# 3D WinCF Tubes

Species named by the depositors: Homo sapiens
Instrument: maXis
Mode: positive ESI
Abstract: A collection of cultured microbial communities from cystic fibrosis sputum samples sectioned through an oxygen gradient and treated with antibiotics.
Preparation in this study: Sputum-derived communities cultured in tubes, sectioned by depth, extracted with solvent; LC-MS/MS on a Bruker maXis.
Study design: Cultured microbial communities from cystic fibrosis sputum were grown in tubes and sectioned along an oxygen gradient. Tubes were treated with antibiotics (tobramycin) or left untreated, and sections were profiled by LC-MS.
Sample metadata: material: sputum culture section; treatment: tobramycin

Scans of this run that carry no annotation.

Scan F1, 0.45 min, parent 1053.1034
(923.9977, 8.33%)
(923.0104, 27.44%)
(922.1268, 4.78%)
(922.0139, 100.00%)
(356.0776, 7.00%)
(311.0694, 7.67%)
(242.0442, 8.56%)
(190.0061, 14.78%)
(136.0582, 10.89%)
(132.1018, 9.56%)

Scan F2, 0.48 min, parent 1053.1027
(929.0577, 5.56%)
(924.0081, 6.35%)
(923.0085, 22.24%)
(922.0095, 100.00%)
(640.8578, 5.16%)
(278.9791, 5.32%)
(190.0113, 3.89%)
(136.0584, 4.85%)
(132.0983, 11.52%)

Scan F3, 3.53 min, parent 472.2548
(417.7171, 9.91%)
(241.0912, 10.98%)
(231.1454, 10.17%)
(223.1337, 11.65%)
(215.1376, 100.00%)
(213.1013, 17.41%)
(170.1033, 9.50%)
(170.0858, 9.50%)
(144.0783, 9.23%)
(130.0627, 15.26%)

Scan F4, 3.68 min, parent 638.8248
(479.1877, 16.93%)
(412.1823, 14.70%)
(367.1612, 14.92%)
(291.1386, 14.48%)
(279.1523, 16.04%)
(228.1274, 15.37%)
(203.0997, 100.00%)
(185.0895, 24.05%)
(173.1233, 15.59%)
(152.0553, 14.48%)

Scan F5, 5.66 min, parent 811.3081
(435.2914, 6.85%)
(428.1457, 6.74%)
(427.1342, 16.42%)
(426.1326, 35.03%)
(425.2020, 8.36%)
(425.1343, 100.00%)
(364.7768, 6.24%)
(261.0878, 7.05%)
(232.0614, 6.34%)
(231.1024, 6.24%)

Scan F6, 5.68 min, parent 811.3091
(742.7650, 12.36%)
(621.1154, 9.79%)
(426.1385, 9.79%)
(425.1339, 100.00%)
(409.1591, 10.75%)
(212.1316, 12.68%)
(184.0708, 15.09%)
(112.1011, 11.24%)
(110.0667, 9.95%)
(102.0551, 11.55%)

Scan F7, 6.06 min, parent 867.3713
(455.1661, 13.90%)
(454.1708, 30.08%)
(453.1679, 100.00%)

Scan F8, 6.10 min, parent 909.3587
(500.1589, 7.86%)
(499.1629, 28.15%)
(497.1508, 6.52%)
(496.1547, 7.23%)
(495.1513, 17.07%)
(491.1333, 10.77%)
(453.1582, 7.39%)
(438.1960, 34.35%)
(437.1943, 100.00%)
(136.0685, 5.43%)

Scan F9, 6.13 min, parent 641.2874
(437.1908, 14.94%)
(434.6843, 11.66%)
(434.1860, 32.10%)
(368.1479, 18.21%)
(367.1462, 100.00%)
(301.1087, 31.71%)
(300.1085, 49.41%)
(272.0921, 11.66%)
(233.0749, 57.42%)
(119.0811, 18.21%)

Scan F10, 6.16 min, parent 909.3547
(499.1614, 19.24%)
(497.2300, 14.36%)
(497.1479, 18.63%)
(495.1536, 20.15%)
(492.1346, 20.61%)
(491.1302, 20.76%)
(490.1367, 12.37%)
(453.1595, 18.47%)
(438.1952, 49.00%)
(437.1904, 100.00%)

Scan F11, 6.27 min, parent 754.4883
(449.2499, 7.43%)
(439.1990, 8.73%)
(438.1976, 26.54%)
(437.1926, 100.00%)
(390.8976, 7.07%)
(301.1686, 6.72%)
(287.1098, 6.72%)
(260.1670, 7.07%)
(184.0729, 44.46%)
(103.0437, 7.55%)

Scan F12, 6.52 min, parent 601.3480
(542.3231, 6.14%)
(487.8642, 3.60%)
(483.2466, 6.42%)
(324.1607, 31.18%)
(323.2761, 5.56%)
(323.1589, 100.00%)
(322.2719, 19.15%)
(283.2818, 5.20%)
(282.2773, 7.32%)
(104.1048, 4.54%)

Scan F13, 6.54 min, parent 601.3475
(483.2500, 11.90%)
(339.2832, 9.04%)
(325.1636, 9.41%)
(324.1618, 23.99%)
(323.2732, 11.07%)
(323.1574, 100.00%)
(322.2675, 34.13%)
(302.1829, 9.50%)
(282.2751, 8.49%)
(154.9987, 6.73%)

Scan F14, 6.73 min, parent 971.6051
(520.3253, 5.81%)
(519.3264, 18.65%)
(518.3202, 100.00%)
(497.3408, 5.87%)
(496.3395, 16.09%)
(478.5482, 5.32%)
(459.2514, 6.48%)
(417.4252, 3.98%)
(387.9983, 3.85%)
(104.1028, 26.12%)

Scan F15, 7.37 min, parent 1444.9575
(965.6318, 6.63%)
(964.9911, 6.63%)
(964.6398, 15.15%)
(963.6401, 34.18%)
(546.3435, 7.67%)
(524.3702, 8.81%)
(504.3014, 14.67%)
(483.3271, 24.24%)
(482.4258, 7.01%)
(482.3223, 100.00%)

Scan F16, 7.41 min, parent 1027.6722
(548.3536, 8.14%)
(547.3563, 35.60%)
(546.3516, 100.00%)
(527.2861, 6.37%)
(524.3687, 14.66%)
(489.1302, 4.59%)
(487.2770, 5.26%)
(421.9583, 4.59%)
(358.1485, 4.74%)
(104.1018, 10.29%)

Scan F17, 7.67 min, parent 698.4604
(550.3460, 11.08%)
(496.3396, 8.28%)
(438.3034, 9.68%)
(416.0414, 8.41%)
(341.2944, 11.34%)
(329.1749, 8.41%)
(282.1070, 10.06%)
(261.1039, 8.28%)
(184.0717, 100.00%)
(89.0565, 8.66%)

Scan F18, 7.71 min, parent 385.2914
(385.2910, 100.00%)
(324.3257, 10.22%)
(209.1115, 10.72%)
(193.0528, 11.56%)
(191.1407, 10.39%)
(153.0499, 10.39%)
(150.1349, 12.90%)
(138.0770, 10.55%)
(125.0582, 12.90%)
(92.0244, 9.72%)

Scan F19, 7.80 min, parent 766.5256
(627.5342, 33.50%)
(607.4936, 34.40%)
(590.4839, 39.50%)
(589.4818, 57.28%)
(508.4029, 35.11%)
(507.3975, 100.00%)
(467.3750, 22.86%)
(277.2184, 24.71%)
(184.0991, 24.48%)
(184.0712, 61.91%)

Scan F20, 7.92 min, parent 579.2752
(579.2752, 100.00%)
(561.2613, 26.95%)
(404.1987, 22.66%)
(395.3522, 23.05%)
(369.3360, 13.48%)
(251.0853, 17.58%)
(247.2403, 14.45%)
(233.1137, 21.48%)
(198.7649, 13.48%)
(170.1494, 17.19%)

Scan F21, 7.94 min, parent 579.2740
(579.2755, 100.00%)
(564.2787, 11.54%)
(561.2619, 10.74%)
(540.4673, 11.06%)
(331.9471, 11.06%)
(323.2404, 10.42%)
(207.9960, 10.42%)
(168.0760, 10.42%)
(139.1089, 12.02%)
(97.1022, 10.58%)

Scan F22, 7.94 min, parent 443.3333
(443.3363, 100.00%)
(404.2863, 16.59%)
(361.2773, 15.21%)
(345.1798, 13.83%)
(285.0721, 13.60%)
(247.7529, 13.83%)
(241.1270, 13.13%)
(181.0804, 16.36%)
(158.1153, 13.37%)
(112.0697, 14.05%)

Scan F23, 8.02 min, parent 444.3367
(444.3306, 100.00%)
(292.2319, 39.38%)
(259.0074, 46.65%)
(254.1252, 40.58%)
(215.1799, 41.81%)
(212.1637, 41.21%)
(184.0699, 38.79%)
(137.0666, 44.83%)
(131.0829, 38.79%)
(93.0723, 43.03%)

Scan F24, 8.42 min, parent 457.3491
(457.3500, 100.00%)
(440.4051, 6.16%)
(440.3455, 7.64%)
(383.3570, 6.69%)
(382.3029, 7.11%)
(369.8289, 6.37%)
(325.3121, 6.58%)
(174.1501, 11.46%)
(168.0842, 7.54%)
(98.9801, 7.75%)

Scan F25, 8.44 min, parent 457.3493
(457.3508, 100.00%)
(438.3354, 21.47%)
(325.3009, 21.47%)
(191.1051, 11.93%)
(174.1468, 18.53%)
(169.0466, 13.39%)
(151.0839, 12.66%)
(126.0635, 12.48%)
(123.0352, 12.11%)
(95.0834, 14.49%)

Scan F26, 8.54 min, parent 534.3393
(534.3398, 100.00%)
(478.2719, 9.67%)
(476.2988, 11.71%)
(423.2175, 12.98%)
(422.2135, 19.71%)
(222.1039, 12.08%)
(213.0711, 9.16%)
(184.0719, 13.75%)
(181.1313, 9.92%)
(119.1025, 9.42%)

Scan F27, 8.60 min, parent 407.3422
(407.3406, 100.00%)
(313.0085, 2.31%)
(265.2668, 2.11%)
(264.2687, 2.78%)
(195.0880, 4.44%)
(184.0685, 7.54%)
(182.1253, 2.13%)
(182.0814, 10.71%)
(124.9944, 2.73%)
(107.0800, 3.07%)

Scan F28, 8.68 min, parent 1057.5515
(638.3655, 7.15%)
(549.4213, 7.15%)
(424.2700, 13.27%)
(423.2667, 10.99%)
(422.2574, 38.33%)
(421.2558, 100.00%)
(417.3317, 8.81%)
(335.2254, 7.15%)
(227.1214, 7.77%)
(140.0647, 8.29%)

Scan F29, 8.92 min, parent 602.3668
(602.3666, 100.00%)
(543.3477, 13.49%)
(542.3484, 15.58%)
(430.2161, 11.81%)
(292.1529, 27.81%)
(274.1419, 19.52%)
(247.1505, 12.40%)
(246.1480, 22.95%)
(228.1339, 13.90%)
(201.1234, 10.05%)

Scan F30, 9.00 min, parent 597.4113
(408.2433, 20.85%)
(334.1661, 22.75%)
(292.1521, 100.00%)
(274.1406, 51.42%)
(248.1223, 20.85%)
(247.1303, 33.64%)
(246.1477, 57.57%)
(228.1388, 51.66%)
(200.1408, 38.16%)
(141.0925, 18.73%)

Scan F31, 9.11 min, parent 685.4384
(685.4465, 78.96%)
(685.4350, 100.00%)
(683.3497, 12.20%)
(663.4454, 13.00%)
(629.4119, 15.09%)
(447.3057, 17.82%)
(287.0871, 14.28%)
(233.1715, 12.36%)
(184.0698, 34.67%)
(171.1050, 12.84%)

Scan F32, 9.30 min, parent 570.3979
(292.1503, 9.52%)
(269.1015, 17.18%)
(252.0906, 13.83%)
(251.1230, 9.60%)
(251.0897, 100.00%)
(233.0795, 13.31%)
(223.0968, 13.66%)
(205.0850, 17.44%)
(177.0919, 10.49%)
(101.0696, 8.64%)

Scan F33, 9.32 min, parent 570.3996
(269.1001, 30.18%)
(252.0933, 14.33%)
(251.0889, 100.00%)
(233.0783, 22.92%)
(223.0910, 9.79%)
(215.0606, 8.44%)
(205.0852, 22.29%)
(189.0894, 9.95%)
(177.0898, 12.10%)
(105.0634, 9.00%)

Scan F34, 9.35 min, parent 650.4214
(650.4236, 36.77%)
(591.4058, 32.28%)
(590.4032, 67.72%)
(568.4175, 17.14%)
(396.2707, 50.59%)
(334.1599, 33.79%)
(298.1621, 20.80%)
(284.1520, 21.46%)
(264.2659, 100.00%)
(101.0708, 21.46%)

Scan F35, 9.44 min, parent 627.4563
(309.1494, 11.77%)
(308.1486, 100.00%)
(306.1311, 19.57%)
(288.1210, 11.99%)
(267.1437, 10.86%)
(266.1388, 38.70%)
(262.1407, 11.77%)
(251.0912, 43.90%)
(216.1345, 11.99%)
(101.0666, 25.22%)

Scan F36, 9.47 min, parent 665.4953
(665.4958, 100.00%)
(663.4822, 15.86%)
(663.4223, 20.51%)
(662.6046, 20.69%)
(607.3815, 39.45%)
(551.3264, 28.81%)
(503.4972, 18.76%)
(495.2761, 18.76%)
(353.2384, 16.64%)
(162.1503, 18.18%)

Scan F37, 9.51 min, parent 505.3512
(505.3469, 100.00%)
(503.3271, 29.00%)
(400.1607, 14.39%)
(393.2248, 51.66%)
(391.2400, 14.86%)
(281.0991, 15.80%)
(280.0870, 16.04%)
(238.0688, 13.21%)
(197.1038, 13.68%)
(177.0851, 15.10%)

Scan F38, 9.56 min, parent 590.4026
(590.4012, 100.00%)
(479.2836, 10.02%)
(478.2734, 26.32%)
(366.1465, 13.05%)
(253.0660, 11.11%)
(250.2249, 11.35%)
(208.0637, 9.78%)
(182.0542, 8.58%)
(181.0458, 12.20%)
(89.0547, 8.58%)

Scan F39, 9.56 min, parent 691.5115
(691.5131, 100.00%)
(689.5284, 12.76%)
(689.4717, 9.94%)
(689.4203, 17.96%)
(552.5069, 10.09%)
(282.2768, 9.64%)
(265.2773, 9.64%)
(259.1229, 9.64%)
(207.2158, 10.39%)
(184.0723, 39.31%)

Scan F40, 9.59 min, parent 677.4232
(677.4259, 100.00%)
(674.4556, 13.75%)
(617.3961, 19.58%)
(608.4013, 14.83%)
(607.3926, 16.22%)
(551.3281, 28.78%)
(505.2761, 34.33%)
(495.2624, 31.25%)
(297.1015, 14.64%)
(251.0904, 19.29%)

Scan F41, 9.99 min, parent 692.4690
(692.4632, 100.00%)
(633.4435, 34.74%)
(632.4457, 69.19%)
(610.4670, 15.97%)
(520.3188, 13.77%)
(498.3368, 14.55%)
(414.2992, 15.03%)
(228.0876, 16.27%)
(211.0588, 14.25%)
(184.0697, 55.42%)

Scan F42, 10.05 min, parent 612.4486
(609.4902, 15.15%)
(297.0963, 22.27%)
(280.0860, 30.52%)
(279.0855, 100.00%)
(261.0814, 14.92%)
(251.0892, 23.16%)
(250.1872, 16.04%)
(233.0785, 21.39%)
(207.0991, 38.53%)
(161.0940, 15.81%)

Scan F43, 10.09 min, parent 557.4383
(557.4352, 100.00%)
(555.5655, 8.04%)
(555.5121, 10.11%)
(555.3764, 8.26%)
(499.3522, 11.74%)
(470.3485, 7.39%)
(319.2576, 6.96%)
(299.1198, 6.96%)
(197.1232, 7.71%)
(161.0865, 7.07%)

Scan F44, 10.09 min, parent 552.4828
(550.6293, 100.00%)
(297.3279, 13.09%)
(264.2693, 21.09%)
(231.1210, 12.66%)
(221.1391, 20.46%)
(177.1089, 15.19%)
(167.0818, 13.71%)
(147.1179, 14.77%)
(141.1541, 12.66%)
(89.0547, 13.29%)

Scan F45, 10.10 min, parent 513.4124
(513.4116, 100.00%)
(511.3926, 1.71%)
(489.8778, 1.34%)
(372.2566, 1.28%)
(283.2628, 1.37%)
(278.2567, 1.16%)
(219.1700, 1.35%)
(209.1575, 1.16%)
(195.1160, 1.22%)
(86.0895, 1.32%)

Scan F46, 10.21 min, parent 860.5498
(860.5480, 100.00%)
(858.5295, 27.34%)
(581.2394, 15.34%)
(527.3008, 14.50%)
(495.2718, 11.99%)
(471.2365, 15.89%)
(415.1741, 14.93%)
(379.1995, 14.65%)
(378.1938, 16.17%)
(321.1321, 14.65%)

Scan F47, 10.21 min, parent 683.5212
(364.2125, 14.34%)
(325.1631, 32.15%)
(308.1480, 29.00%)
(306.1321, 11.68%)
(269.0998, 71.97%)
(251.0900, 100.00%)
(233.0792, 24.17%)
(223.0933, 11.18%)
(205.0845, 11.51%)
(187.0722, 9.95%)

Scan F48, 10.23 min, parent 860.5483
(860.5547, 100.00%)
(858.5334, 28.10%)
(856.5608, 16.86%)
(806.6119, 15.17%)
(471.2481, 15.17%)
(415.1747, 19.47%)
(378.1837, 18.54%)
(321.1278, 16.10%)
(204.1143, 13.67%)
(184.0707, 41.19%)

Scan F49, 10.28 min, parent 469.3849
(469.3827, 100.00%)
(467.3913, 12.92%)
(368.3457, 22.36%)
(330.1792, 12.73%)
(326.3053, 21.28%)
(324.3499, 11.82%)
(323.3536, 12.55%)
(322.3441, 11.82%)
(177.0614, 12.18%)
(95.0836, 13.27%)

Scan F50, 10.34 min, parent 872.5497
(872.5530, 100.00%)
(813.5408, 15.62%)
(812.5287, 12.88%)
(687.6302, 7.22%)
(390.1871, 15.08%)
(372.1750, 8.87%)
(344.1838, 6.99%)
(305.9730, 7.14%)
(283.9938, 12.48%)
(184.0694, 15.31%)

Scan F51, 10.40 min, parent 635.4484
(635.4482, 100.00%)
(633.4303, 75.59%)
(521.3036, 27.56%)
(419.2509, 17.50%)
(409.1849, 19.92%)
(342.3383, 12.85%)
(135.1100, 12.48%)
(131.0670, 14.34%)
(117.0955, 13.22%)
(115.0865, 12.66%)

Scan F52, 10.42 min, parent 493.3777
(493.3764, 16.37%)
(452.3391, 11.04%)
(451.3304, 31.35%)
(434.3252, 15.36%)
(433.3189, 63.09%)
(407.3323, 13.83%)
(406.3268, 32.74%)
(405.3253, 100.00%)
(365.1628, 21.83%)
(181.0423, 16.11%)

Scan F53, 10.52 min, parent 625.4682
(283.2845, 17.97%)
(265.2712, 20.46%)
(264.2686, 100.00%)
(253.0677, 82.96%)
(235.0586, 32.69%)
(209.0789, 31.35%)
(207.0610, 35.57%)
(181.0477, 75.15%)
(153.0515, 18.54%)
(132.0981, 24.85%)

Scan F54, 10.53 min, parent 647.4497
(647.4498, 100.00%)
(645.6034, 4.82%)
(537.3275, 5.74%)
(536.3257, 13.46%)
(535.3268, 20.41%)
(517.3159, 3.91%)
(424.2010, 4.69%)
(423.1955, 8.27%)
(264.2642, 7.40%)
(254.0715, 6.80%)

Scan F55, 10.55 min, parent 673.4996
(673.5003, 100.00%)
(671.4680, 26.10%)
(629.4781, 16.08%)
(614.4476, 18.99%)
(577.5645, 16.49%)
(558.3008, 21.29%)
(463.3837, 14.61%)
(284.2777, 15.45%)
(158.1256, 15.66%)
(110.0691, 17.11%)

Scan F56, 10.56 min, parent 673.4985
(673.5007, 100.00%)
(671.4990, 36.50%)
(670.4637, 21.17%)
(670.4302, 31.23%)
(583.4025, 23.01%)
(498.3613, 21.42%)
(391.2394, 20.37%)
(335.2139, 19.31%)
(124.0847, 20.37%)
(119.0839, 42.60%)

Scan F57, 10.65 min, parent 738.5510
(738.5458, 100.00%)
(735.5048, 11.77%)
(697.4762, 9.29%)
(339.2932, 9.59%)
(287.1946, 8.77%)
(254.0699, 12.70%)
(253.0659, 19.19%)
(184.0711, 69.14%)
(181.0460, 9.91%)
(164.0086, 17.33%)

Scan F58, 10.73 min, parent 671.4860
(671.4876, 100.00%)
(355.1722, 14.09%)
(341.1597, 14.09%)
(333.2029, 17.22%)
(308.1643, 14.09%)
(270.1925, 14.28%)
(174.1507, 14.87%)
(152.1417, 13.50%)
(120.0855, 16.25%)
(119.0837, 14.48%)

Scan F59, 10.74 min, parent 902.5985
(902.5952, 100.00%)
(900.5811, 33.57%)
(899.5940, 14.49%)
(845.5507, 13.78%)
(480.2997, 15.01%)
(479.2728, 20.50%)
(463.2603, 13.78%)
(423.2043, 32.86%)
(355.0733, 13.43%)
(349.1292, 40.62%)

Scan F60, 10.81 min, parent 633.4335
(633.4335, 100.00%)
(631.4860, 10.50%)
(523.3075, 9.64%)
(522.3122, 12.95%)
(521.3093, 36.99%)
(409.1826, 10.94%)
(251.1253, 12.23%)
(105.0676, 9.93%)
(102.1257, 10.22%)
(86.0914, 10.22%)
